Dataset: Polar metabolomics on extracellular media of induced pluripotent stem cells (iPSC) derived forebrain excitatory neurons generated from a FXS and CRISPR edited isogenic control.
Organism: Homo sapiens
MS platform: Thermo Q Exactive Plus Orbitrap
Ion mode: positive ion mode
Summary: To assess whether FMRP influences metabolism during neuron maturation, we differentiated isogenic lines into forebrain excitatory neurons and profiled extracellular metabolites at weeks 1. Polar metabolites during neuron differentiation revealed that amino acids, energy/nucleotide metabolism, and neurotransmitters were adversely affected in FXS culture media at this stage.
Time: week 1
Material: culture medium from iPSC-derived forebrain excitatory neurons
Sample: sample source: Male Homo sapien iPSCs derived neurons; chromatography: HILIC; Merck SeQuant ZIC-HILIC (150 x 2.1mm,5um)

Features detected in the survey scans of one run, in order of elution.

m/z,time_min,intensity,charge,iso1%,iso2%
131.101,13.13,3.7e4,-,-,-
100.112,13.15,4.1e5,-,-,-
175.127,13.15,3.2e5,-,-,-
175.110,13.15,3.1e5,-,-,-
175.125,13.15,3.0e5,-,-,-
175.096,13.15,8.4e4,-,-,-
175.134,13.15,5.7e4,-,-,-
392.227,13.15,4.7e4,-,-,-
127.123,13.15,3.5e4,-,-,-
209.128,13.15,3.0e4,-,-,-
203.107,13.15,2.8e4,-,-,-
98.985,13.15,2.4e4,-,-,-
126.128,13.15,1.9e4,-,-,-
349.230,13.18,1.5e5,-,-,-
203.223,13.18,1.1e5,-,-,-
292.198,13.18,8.2e4,-,-,-
114.103,13.18,5.3e4,-,-,-
147.984,13.18,4.8e4,-,-,-
393.194,13.18,4.8e4,-,-,-
393.181,13.18,4.3e4,-,-,-
275.040,13.18,4.1e4,-,-,-
312.083,13.18,3.6e4,-,-,-
168.102,13.18,3.0e4,-,-,-
170.129,13.18,2.3e4,-,-,-
234.149,13.18,2.3e4,-,-,-
137.107,13.18,1.9e4,-,-,-
118.082,13.20,8.8e4,-,-,-
203.184,13.20,4.3e4,-,-,-
165.102,13.20,2.8e4,-,-,-
164.107,13.20,2.7e4,-,-,-
326.280,13.20,2.7e4,-,-,-
415.176,13.20,2.7e4,-,-,-
111.094,13.20,2.6e4,-,-,-
118.074,13.20,2.5e4,-,-,-
219.083,13.23,3.2e5,-,-,-
237.081,13.23,1.3e5,-,-,-
371.212,13.23,1.1e5,-,-,-
179.090,13.23,1.1e5,-,-,-
259.075,13.23,5.1e4,-,-,-
77.071,13.23,4.2e4,-,-,-
